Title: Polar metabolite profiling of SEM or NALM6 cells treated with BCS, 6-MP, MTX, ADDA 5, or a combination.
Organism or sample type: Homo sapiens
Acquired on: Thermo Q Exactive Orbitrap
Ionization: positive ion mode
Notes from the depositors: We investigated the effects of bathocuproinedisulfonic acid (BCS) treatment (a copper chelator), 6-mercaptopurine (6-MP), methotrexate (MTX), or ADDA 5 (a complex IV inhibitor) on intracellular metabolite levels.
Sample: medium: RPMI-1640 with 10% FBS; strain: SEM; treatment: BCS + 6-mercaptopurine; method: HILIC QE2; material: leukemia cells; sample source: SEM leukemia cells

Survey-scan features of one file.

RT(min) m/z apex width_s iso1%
2.51 137.082 4.8e6 10 -
2.51 521.083 4.7e6 6 30
2.51 355.113 4.4e6 10 11
2.51 758.567 4.0e6 6 45
2.51 782.567 3.7e6 6 49
2.51 808.584 3.6e6 6 51
2.51 703.573 3.4e6 6 45
2.51 136.063 3.0e6 10 -
2.51 87.092 2.8e6 37 -
2.51 139.098 2.2e6 16 -
2.51 784.582 2.0e6 6 46
2.51 734.567 1.9e6 6 -
2.53 195.123 3.1e6 13 9
2.58 100.063 2.2e6 15 -
2.61 111.067 2.0e6 18 -
2.63 85.076 1.9e7 12 -
2.71 95.060 2.1e6 13 -
2.73 137.082 4.3e6 16 -
2.76 98.071 4.9e7 13 -
2.76 85.076 3.7e7 6 -
2.76 101.071 1.5e7 6 4
2.76 142.097 5.1e6 6 -
2.76 153.113 2.8e6 80 -
2.76 97.076 2.8e6 6 -
2.76 87.092 2.4e6 9 -
2.76 139.098 2.0e6 34 -
2.76 165.114 2.0e6 80 -
2.76 128.118 2.0e6 15 -
2.76 101.035 1.9e6 6 -
2.76 115.050 1.9e6 6 -
2.78 760.583 1.6e7 6 51
2.78 786.599 8.8e6 6 50
2.78 366.075 6.4e6 9 17
2.78 788.614 6.4e6 6 43
2.78 810.599 5.7e6 6 50
2.78 521.083 5.6e6 6 28
2.78 732.552 4.7e6 6 44
2.78 323.087 4.5e6 7 16
2.78 808.583 3.3e6 6 48
2.78 782.567 3.3e6 6 55
2.78 703.573 3.3e6 6 42
2.78 758.567 3.2e6 6 48
2.78 294.054 2.6e6 6 11
2.78 251.102 2.1e6 6 10
2.88 155.081 8.5e6 7 -
2.91 122.071 7.4e6 36 -
2.91 115.050 2.2e6 10 -
2.93 79.021 2.3e7 7 -
2.96 155.081 9.7e6 12 7
2.96 256.092 1.9e6 24 11
2.98 85.076 3.8e7 6 5
2.98 101.071 1.5e7 10 -
2.98 83.060 6.6e6 28 5
2.98 183.076 6.4e6 9 8
2.98 81.045 6.1e6 18 5
2.98 137.082 3.5e6 6 -
2.98 101.035 2.5e6 10 -
2.98 111.066 2.2e6 19 -
2.98 76.039 2.0e6 13 -
3.00 102.055 2.6e6 9 -
3.03 125.090 1.4e7 10 -
3.03 124.083 2.0e6 27 -
3.05 79.021 3.5e7 12 2
3.08 166.098 5.7e6 36 9
3.08 290.087 3.8e6 7 14
3.08 123.055 2.8e6 15 -
3.08 417.020 2.2e6 7 -
3.08 212.095 1.9e6 27 -
3.10 98.071 5.2e7 15 4
3.10 101.071 1.4e7 6 4
3.10 760.583 1.1e7 9 46
3.10 126.102 5.4e6 19 -
3.10 786.599 5.2e6 9 52
3.10 788.614 4.2e6 7 47
3.10 167.093 4.2e6 72 -
3.10 142.098 3.9e6 6 -
3.10 137.082 3.9e6 7 -
3.10 87.092 3.1e6 6 -
3.10 810.599 3.1e6 7 52
3.10 99.055 3.1e6 19 -
3.10 111.092 2.8e6 22 7
3.10 128.118 2.8e6 6 -
3.10 97.076 2.5e6 6 -
3.10 100.063 2.4e6 25 -
3.18 122.071 6.7e6 13 -
3.18 125.082 3.2e6 10 5
3.18 166.109 2.0e6 72 -
3.28 760.583 7.3e6 6 52
3.28 313.102 6.1e6 7 12
3.28 786.599 3.9e6 6 53
3.28 788.614 3.6e6 6 41
3.28 810.599 2.4e6 6 40
3.28 136.087 2.1e6 43 -
3.28 118.086 2.1e6 7 -
3.28 340.113 1.9e6 6 17
3.30 98.071 5.4e7 12 -
3.30 101.071 9.0e6 6 -
3.30 85.040 2.3e6 12 -
3.30 100.063 2.2e6 10 -
3.30 111.067 1.9e6 12 -
3.33 124.087 2.7e8 84 7
3.33 103.087 3.0e6 30 -
3.35 163.098 3.3e6 157 -
3.37 167.082 1.0e7 9 -
3.40 149.071 3.9e6 22 -
3.42 185.092 5.1e7 18 8
3.42 136.087 2.1e6 48 -
3.47 140.082 9.9e6 90 6
3.47 122.071 9.0e6 19 8
3.47 137.082 5.0e6 29 -
3.47 126.103 4.6e6 19 -
3.47 142.098 4.5e6 7 7
3.47 110.071 3.8e6 16 -
3.47 138.066 2.0e6 122 9
3.50 101.071 1.3e7 9 5
3.50 167.082 1.0e7 9 -
3.50 81.045 5.7e6 7 -
3.50 149.082 4.3e6 9 -
3.50 99.055 2.8e6 9 -
3.50 97.076 2.6e6 16 -
3.50 111.092 2.3e6 66 -
3.50 99.075 2.2e6 7 7
3.50 111.067 1.9e6 6 -
3.52 85.076 3.8e7 6 4
3.55 170.081 2.1e6 16 10
3.57 113.071 5.8e7 7 6
3.57 95.060 8.8e6 15 4
3.57 290.087 4.9e6 19 10
3.59 103.087 3.7e6 9 5
3.62 450.933 4.0e6 28 14
3.67 85.076 3.1e7 13 -
3.81 477.950 4.9e6 38 17
3.88 101.071 7.8e6 23 -
3.91 445.978 7.2e7 48 17
3.91 343.113 1.0e7 32 14
3.91 215.103 8.8e6 33 9
3.91 213.087 3.5e6 48 13
3.91 410.940 2.2e6 42 15
3.93 172.060 3.4e6 20 8
3.93 232.081 2.5e6 20 11
3.98 124.087 2.6e8 48 6
3.98 85.076 2.8e7 12 -
3.98 81.045 4.9e6 9 -
3.98 83.060 4.9e6 12 -
3.98 123.079 4.3e6 17 -
3.98 110.071 3.3e6 35 6
3.98 119.082 2.0e6 25 -
4.08 98.071 4.5e7 20 5
4.08 122.071 5.2e6 16 -
4.08 85.040 2.2e6 16 -
4.13 180.087 4.9e6 35 -
4.13 301.103 3.3e6 27 14
4.20 85.076 2.1e7 6 -
4.20 143.082 7.8e6 9 -
4.29 257.077 6.2e7 54 11
4.29 143.082 1.0e7 13 5
4.29 136.062 6.7e6 16 5
4.32 79.021 2.4e6 20 -
4.34 85.076 2.7e7 17 -
4.34 101.071 5.9e6 14 -
4.34 83.060 5.1e6 7 -
4.34 110.071 2.8e6 14 -
4.46 140.082 4.2e6 6 -
4.46 117.085 3.5e6 10 -
4.46 81.045 3.2e6 6 -
4.56 83.060 5.0e6 16 -
4.58 85.076 2.6e7 13 -
4.58 101.071 6.0e6 12 -
4.58 81.045 5.0e6 6 -
4.58 140.082 4.9e6 19 -
4.58 122.071 4.9e6 19 -
4.58 110.071 2.7e6 12 -
4.63 289.055 6.9e6 22 12
4.68 101.071 5.2e6 12 -
4.68 122.071 4.7e6 17 -
4.68 83.060 4.2e6 9 -
4.80 98.071 3.7e7 10 -
4.80 166.086 4.7e6 9 -
4.80 81.045 4.4e6 6 -
4.80 83.060 4.0e6 6 -
4.82 112.087 2.2e6 7 -
4.92 129.105 1.3e7 14 -
4.92 176.114 1.3e7 19 -
4.92 166.086 7.4e6 7 9
4.92 120.081 7.4e6 10 7
4.97 85.076 1.9e7 14 -
4.97 140.082 4.2e6 16 -
4.97 81.045 4.0e6 14 -
4.97 112.087 2.6e6 12 -
5.02 186.076 4.9e6 23 9
5.04 83.060 3.5e6 19 -
5.07 129.105 8.9e6 7 -
5.09 168.066 1.9e6 20 9
5.14 85.076 9.0e6 10 -
5.14 148.060 3.6e6 45 -
5.23 85.076 1.1e7 10 -
5.23 83.060 2.3e6 7 -
5.28 173.092 1.0e7 17 7
5.31 111.055 3.0e6 17 6
5.33 98.071 3.0e7 13 -
5.35 122.071 3.6e6 7 -
5.35 481.048 3.3e6 17 -
5.35 112.087 3.0e6 16 -
5.35 126.103 1.9e6 7 -
5.38 98.071 3.0e7 6 -
5.38 255.043 2.4e7 10 10
5.38 241.064 3.9e6 9 8
5.38 101.071 3.5e6 12 -
5.38 81.045 3.3e6 10 -
5.40 83.060 3.5e6 27 -
5.45 132.102 1.4e7 16 -
5.45 86.096 5.1e6 14 -
5.45 378.968 3.1e6 88 -
5.48 414.005 9.8e7 59 17
5.48 809.977 1.2e7 14 32
5.52 241.028 8.8e6 30 10
5.57 192.087 3.7e6 19 7
5.60 110.071 2.7e6 14 -
5.60 241.064 2.4e6 12 -
5.62 111.092 2.1e6 14 -
5.64 284.069 9.1e6 86 13
5.64 112.087 5.2e6 12 -
5.64 101.071 4.9e6 13 -
5.64 97.076 4.2e6 10 5
5.64 73.076 2.8e6 7 -
5.69 81.045 5.0e6 6 -
5.69 99.079 1.9e6 6 -
5.79 85.076 2.4e7 9 -
5.79 415.098 1.0e7 14 19
5.79 438.060 3.2e6 32 -
5.79 118.086 3.0e6 7 -
5.79 287.087 2.8e6 17 13
5.79 87.092 2.6e6 9 -
5.79 301.048 2.5e6 23 12
5.86 132.102 2.7e7 13 7
5.86 139.119 1.4e7 15 -
5.86 86.096 1.1e7 13 -
5.89 122.071 6.1e6 15 -
5.89 83.060 3.9e6 10 -
5.89 120.066 1.9e6 10 -
5.96 125.090 1.3e7 12 -
5.98 85.076 3.5e7 10 4
5.98 167.093 3.8e6 39 7
5.98 149.082 3.8e6 18 -
5.98 142.098 3.6e6 38 7
5.98 99.055 3.3e6 20 -
5.98 153.077 2.1e6 34 -
5.98 111.067 2.1e6 9 -
6.01 101.071 1.9e7 6 4
6.01 112.087 1.7e7 6 4
6.01 97.076 1.3e7 6 5
6.01 118.086 1.0e7 15 5
6.01 140.082 9.8e6 44 6
6.01 137.082 7.3e6 10 7
6.01 110.071 7.1e6 6 5
6.01 73.076 7.0e6 6 -
6.01 122.071 6.4e6 13 8
6.01 83.060 6.2e6 13 4
6.01 151.098 5.8e6 15 8
6.01 111.092 5.2e6 12 7
6.01 113.071 4.9e6 6 -
6.01 126.103 4.8e6 10 -
6.01 92.110 4.8e6 4 -
6.01 179.093 4.7e6 51 11
6.01 103.087 4.6e6 6 -
6.01 136.087 4.4e6 6 6
6.01 154.098 3.9e6 6 -
6.01 87.092 3.9e6 6 -
6.01 117.066 3.8e6 6 -
6.01 115.087 3.7e6 6 -
6.01 127.087 3.3e6 6 -
6.01 102.066 3.1e6 6 -
6.01 155.093 3.1e6 6 -
6.01 74.096 3.0e6 6 -
6.01 131.082 2.8e6 6 -
6.01 128.082 2.8e6 6 -
6.01 138.103 2.6e6 12 -
6.01 145.097 2.6e6 6 -
6.01 166.098 2.6e6 6 -
6.01 156.077 2.6e6 6 -
6.01 165.114 2.5e6 13 9
6.01 126.066 2.5e6 6 -
6.01 125.071 2.3e6 9 -
6.01 139.098 2.3e6 12 -
6.01 170.092 2.3e6 6 -
6.01 178.109 2.3e6 47 -
6.01 125.082 2.2e6 35 -
6.01 138.066 2.2e6 38 -
6.01 152.082 2.2e6 6 -
6.01 169.108 2.2e6 6 -
6.01 193.108 2.1e6 6 -
6.01 116.082 2.0e6 6 -
6.01 99.092 2.0e6 6 -
6.01 130.098 2.0e6 6 -
6.01 150.103 2.0e6 6 -
6.01 181.108 2.0e6 6 -
6.01 168.113 1.9e6 6 -
6.01 87.055 1.9e6 6 -
6.01 114.066 1.9e6 6 -
6.03 120.066 5.0e6 6 -
6.03 102.055 3.9e6 6 -
6.08 100.063 1.9e6 6 -
6.13 120.066 7.1e6 6 -
6.18 101.071 8.2e6 6 -
6.20 102.055 1.2e7 9 -
6.20 120.066 7.6e6 4 -
6.20 150.058 5.6e6 9 -
6.20 137.082 4.4e6 23 -
6.25 85.076 3.2e7 10 -
6.25 101.071 1.0e7 12 -
6.25 126.103 5.9e6 22 7
6.25 128.118 3.9e6 20 -
6.25 153.113 3.1e6 47 9
6.25 119.082 2.1e6 19 -
6.28 98.071 4.9e7 18 -
6.28 81.045 3.9e6 23 -
6.28 188.071 3.5e6 20 -
6.30 203.103 6.5e6 28 9
6.30 138.049 4.9e6 19 -
6.30 133.032 2.7e6 18 -
6.32 156.072 1.3e7 6 -
6.37 124.087 2.3e8 67 7
6.37 123.079 2.7e6 6 -
6.37 125.084 2.4e6 54 -
6.37 438.060 2.2e6 12 18
6.37 99.079 2.2e6 6 -
6.37 99.075 2.2e6 13 -
6.37 103.087 2.0e6 10 -
6.40 85.076 3.3e7 7 5
6.45 120.066 1.1e7 7 5
6.45 159.077 3.6e6 7 -
6.49 141.066 7.2e6 16 6
6.57 98.071 3.7e7 10 -
6.59 85.076 2.2e7 6 -
6.64 120.066 5.6e6 19 -
6.79 85.076 1.6e7 9 4
6.79 101.071 6.5e6 6 4
6.79 137.082 2.2e6 13 -
6.89 122.071 3.0e6 19 -
6.92 101.071 4.9e6 6 -
6.92 112.087 2.6e6 18 -
7.01 98.071 2.6e7 9 4
7.01 101.071 5.5e6 7 -
7.01 118.086 4.0e6 6 -
7.06 98.071 1.9e7 6 6
7.16 116.071 4.2e7 7 6
7.16 118.086 3.2e6 4 -
7.19 101.071 3.2e6 6 -
7.24 122.084 3.2e7 9 -
7.24 120.066 3.2e7 13 5
7.24 157.061 1.5e7 12 7
7.24 257.077 6.1e6 12 -
7.24 127.050 3.7e6 6 -
7.24 287.087 3.1e6 12 13
7.24 124.100 2.8e6 7 -
7.24 75.076 2.2e6 13 -
7.24 192.050 1.9e6 12 -
7.26 139.050 5.1e6 12 -
7.26 276.071 2.1e6 12 -
7.31 117.074 5.8e6 4 -
7.34 98.071 1.3e7 4 -
7.34 275.087 7.2e6 12 11
7.36 378.139 5.4e6 6 12
7.36 70.065 4.6e6 13 5
7.36 229.082 4.6e6 12 9
7.36 185.092 4.5e6 6 7
7.36 247.092 3.8e6 6 9
7.36 191.103 3.2e6 6 -
7.36 167.082 2.6e6 13 7
7.36 203.103 2.6e6 6 -
7.36 137.082 2.5e6 9 8
7.36 293.098 2.2e6 6 -
7.39 126.103 3.9e6 7 -
7.39 112.087 3.5e6 7 5
7.39 87.092 3.2e6 9 -
7.39 128.118 2.5e6 7 -
7.39 122.071 2.5e6 7 -
7.39 111.092 2.3e6 7 -
7.39 151.098 2.3e6 12 -
7.39 103.087 1.9e6 10 -
7.39 110.071 1.9e6 4 -
7.41 124.087 1.3e8 19 7
7.41 101.071 7.3e6 6 -
7.41 140.082 4.4e6 7 -
7.41 83.060 2.5e6 9 6
7.41 81.045 2.1e6 9 -
7.41 142.098 1.9e6 7 -
7.46 263.076 2.7e7 7 11
7.46 192.108 9.0e6 18 -
7.46 182.081 7.0e6 6 10
7.46 117.074 5.0e6 6 -
7.46 115.039 2.7e6 6 -
7.46 206.102 2.5e6 15 -
7.61 245.065 1.5e7 15 10
7.61 189.087 5.4e6 15 7
7.61 171.077 4.1e6 12 7
7.61 145.100 4.1e6 12 -
7.61 136.076 3.3e6 13 -
7.61 256.093 2.6e6 22 11
7.61 174.085 2.5e6 13 -
